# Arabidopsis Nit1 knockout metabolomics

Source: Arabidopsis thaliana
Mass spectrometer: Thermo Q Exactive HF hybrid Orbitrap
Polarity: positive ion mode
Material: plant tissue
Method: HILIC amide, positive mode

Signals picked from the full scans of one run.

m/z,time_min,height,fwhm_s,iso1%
402.937,9.84,1.5e6,5,-
100.024,9.84,1.4e6,8,-
324.213,9.84,1.4e6,3,-
288.956,9.84,1.3e6,7,-
471.024,9.84,1.3e6,2,-
582.895,9.84,1.1e6,4,-
497.910,9.84,9.7e5,4,-
245.995,9.84,9.6e5,7,-
357.044,9.84,9.5e5,2,-
428.934,9.84,8.6e5,5,-
583.895,9.84,8.2e5,5,-
168.026,9.84,8.1e5,19,-
612.888,9.84,7.9e5,5,60
92.541,9.84,7.9e5,6,-
183.964,9.84,7.7e5,7,-
84.011,9.84,7.5e5,7,-
470.912,9.84,7.4e5,6,-
538.937,9.84,7.1e5,5,-
383.930,9.84,6.8e5,4,-
611.891,9.84,6.6e5,4,-
324.033,9.84,6.5e5,3,-
585.894,9.84,6.3e5,5,-
524.904,9.84,5.9e5,5,-
640.883,9.84,5.5e5,4,-
309.975,9.84,4.9e6,7,-
95.044,9.84,3.9e6,4,-
379.998,9.84,2.8e6,5,-
170.046,9.84,2.1e6,8,-
311.972,9.84,2.1e6,5,26
310.976,9.84,2.0e6,5,-
269.011,9.84,1.9e6,6,-
94.547,9.84,1.8e6,5,-
103.050,9.84,1.3e6,5,-
124.041,9.84,1.3e6,5,-
329.983,9.84,1.0e6,5,-
468.914,9.84,9.4e5,5,-
469.915,9.84,8.3e5,4,-
516.918,9.84,8.0e5,5,-
328.986,9.84,7.6e5,5,-
453.948,9.84,7.2e5,4,26
341.102,9.84,6.4e5,8,-
638.884,9.84,5.7e5,4,-
287.960,9.85,1.4e6,7,-
92.043,9.85,7.8e5,3,-
304.969,9.85,7.3e5,7,-
113.010,9.85,6.8e5,10,-
86.993,9.86,1.4e6,9,-
130.023,9.86,9.6e5,7,-
499.908,9.86,6.2e5,3,-
83.536,9.86,3.7e6,6,-
514.920,9.86,9.6e5,5,-
298.941,9.86,6.4e5,4,-
610.889,9.86,5.6e5,6,-
151.026,9.87,8.1e5,6,-
241.016,9.87,6.7e5,7,-
202.192,9.88,1.5e6,11,11
125.038,9.88,1.3e6,5,-
164.067,9.88,7.7e5,5,-
83.039,9.89,1.1e6,3,-
214.080,9.89,7.7e5,4,-
83.038,9.91,2.3e6,7,-
128.026,9.91,6.4e5,2,-
214.102,9.92,8.0e5,6,-
214.099,9.92,5.7e5,5,-
110.014,9.92,7.8e5,3,-
151.030,9.93,1.4e6,4,-
72.081,9.93,2.2e6,2,-
143.155,9.93,7.7e5,2,-
126.128,9.93,6.0e5,2,-
217.202,9.94,6.8e5,2,-
84.081,9.96,3.7e6,4,4
130.136,9.96,5.7e5,2,-
118.065,9.97,1.8e6,7,-
75.092,9.97,1.0e6,4,-
328.121,9.97,9.9e5,3,-
145.681,9.97,6.5e5,3,-
146.653,9.97,6.4e5,2,-
130.142,9.98,4.4e6,5,-
144.036,9.98,7.3e5,5,-
65.073,9.98,5.7e5,3,-
95.044,9.98,8.1e5,1,-
148.342,9.98,7.3e5,6,-
144.695,9.98,5.7e5,3,-
88.076,9.99,5.2e6,6,-
146.178,9.99,1.0e6,3,-
158.027,10.00,5.4e6,26,9
118.086,10.00,2.5e6,5,-
216.095,10.00,6.7e5,9,-
77.039,10.00,6.1e5,4,-
233.112,10.00,6.5e5,10,-
326.120,10.01,1.3e6,2,18
130.050,10.03,3.0e6,8,-
84.045,10.05,1.7e6,18,3
118.086,10.05,3.0e6,4,-
74.097,10.05,3.0e6,3,-
214.099,10.05,7.0e5,8,-
130.050,10.07,3.1e6,2,7
163.133,10.07,2.5e6,87,-
74.097,10.08,2.8e6,3,7
259.148,10.10,5.6e5,5,-
